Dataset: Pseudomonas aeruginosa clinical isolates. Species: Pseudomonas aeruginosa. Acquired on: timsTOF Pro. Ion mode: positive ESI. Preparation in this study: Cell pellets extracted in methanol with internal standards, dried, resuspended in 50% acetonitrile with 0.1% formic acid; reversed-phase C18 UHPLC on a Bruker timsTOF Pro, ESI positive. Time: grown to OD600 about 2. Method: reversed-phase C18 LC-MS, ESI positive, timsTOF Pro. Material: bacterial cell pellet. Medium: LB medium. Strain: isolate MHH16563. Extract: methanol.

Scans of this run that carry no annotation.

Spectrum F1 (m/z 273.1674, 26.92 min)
STRONG (>20%): m/z 273.1689
WEAK (<20%): m/z 62.9284	62.9797	105.0444	120.0440	130.0648	133.9577	146.0925	159.0690	160.0713	172.0760	172.9902	186.0931	206.0459

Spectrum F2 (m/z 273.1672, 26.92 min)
STRONG (>20%): m/z 172.0752	273.1674
WEAK (<20%): m/z 62.9283	68.0162	80.9455	92.0630	120.0439	131.0698	146.0580	159.0735	162.9929	173.0808	177.9663	183.1014	185.0532	185.0955	187.0332	190.9805	214.1596	243.0799	256.2676

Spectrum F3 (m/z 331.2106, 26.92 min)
STRONG (>20%): m/z 331.2113
WEAK (<20%): m/z 79.0542	111.0465	133.1031	134.0971	158.0960	170.0987	184.1120	199.1369	208.1135	211.0585	225.1522	258.1276	263.1245	271.0791	299.1546	300.1590	301.1729	302.1779	302.1944	302.2708

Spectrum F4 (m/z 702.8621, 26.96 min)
STRONG (>20%): m/z 90.9772	226.9526
WEAK (<20%): m/z 59.0590	89.0624	121.1006	156.9555	158.0962	158.9662	184.1080	202.1631	227.9529	241.1777	294.9398	298.0224	302.6763	362.9271	464.4213	495.8235	503.3073	683.4622	700.5553	700.6661

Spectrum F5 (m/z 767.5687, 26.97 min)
STRONG (>20%): m/z 767.5688
WEAK (<20%): m/z 59.0483	97.1014	98.0989	119.0071	156.9518	158.9653	164.9880	174.9633	177.1156	185.9947	192.0707	214.9678	217.0522	224.9420	233.0403	233.0957	240.1369	299.0128	337.3152	393.2368	430.9298	486.8886	540.5491	605.4290	632.4316	633.3981	683.4424	693.4578	728.3759	733.0398	735.6562	736.8638	744.8524	765.6055	765.7126

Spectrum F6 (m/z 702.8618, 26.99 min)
STRONG (>20%): m/z 90.9769	226.9518
WEAK (<20%): m/z 89.0590	98.0942	158.9651	181.0899	222.9580	228.9554	236.1423	251.1633	294.9373	339.1786	356.2262	362.9252	382.3490	408.3591	430.9221	436.3879	700.5528	700.6735

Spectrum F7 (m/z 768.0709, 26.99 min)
STRONG (>20%): m/z 90.9780	768.0709
WEAK (<20%): m/z 71.0849	89.0595	124.9644	156.9558	156.9851	158.9632	164.9829	179.0039	194.9923	226.9511	245.0409	294.9257	320.2522	326.9841	335.1281	362.9222	398.2129	430.9082	496.4659	496.8853	498.9141	563.9043	664.1638	699.5499	701.5709	718.8388	725.0173	736.4035	766.1995	766.4902	766.5284

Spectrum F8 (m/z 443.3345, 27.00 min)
STRONG (>20%): m/z 443.3354
WEAK (<20%): m/z 71.0601	91.0521	117.0902	130.0642	137.0936	150.0606	157.1005	158.9644	160.0597	163.0588	174.1292	182.1488	195.0228	210.1277	236.1474	240.0935	243.0410	252.1750	286.1478	316.2034	319.1448	355.1237	371.1555	401.3021	403.2325	403.2944	427.2159	429.2260	441.3031

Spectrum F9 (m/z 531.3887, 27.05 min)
STRONG (>20%): m/z 531.3852
WEAK (<20%): m/z 77.0067	101.0702	105.0440	107.0866	132.9886	158.0981	171.1373	172.9772	184.1128	196.1126	203.1039	213.1396	216.1700	222.1300	226.9514	227.1284	251.1603	252.1776	257.0657	258.1293	260.1252	264.1723	318.2187	339.1509	349.1784	403.3200	430.3510	459.3846	462.3799	473.3972	474.4072	487.4184	515.2835	515.3952	529.4645

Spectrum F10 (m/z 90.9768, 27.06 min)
STRONG (>20%): m/z 62.9284
WEAK (<20%): m/z 63.7925	65.0381

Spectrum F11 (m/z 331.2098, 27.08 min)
STRONG (>20%): m/z 194.1154	331.2110
WEAK (<20%): m/z 58.0732	87.0256	91.0610	117.0587	130.0663	158.0984	171.1054	172.1103	174.1253	195.1198	223.1361	231.1171	259.1152	270.1270	272.1303	273.1480	285.1340	296.3293	299.1540	300.1709	301.1711	302.1749	302.9983	315.1919

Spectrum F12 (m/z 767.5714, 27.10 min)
STRONG (>20%): m/z 767.5710
WEAK (<20%): m/z 57.0707	59.0493	85.0994	90.9763	132.9911	158.9669	179.0026	180.9797	194.9951	213.1031	224.9402	226.9537	263.0964	281.1043	290.1393	324.6695	360.9161	362.9325	379.1810	395.2272	406.9915	428.9036	430.9100	436.3032	583.3741	631.1321	707.4931	721.4167	739.4953	765.5362	765.8123
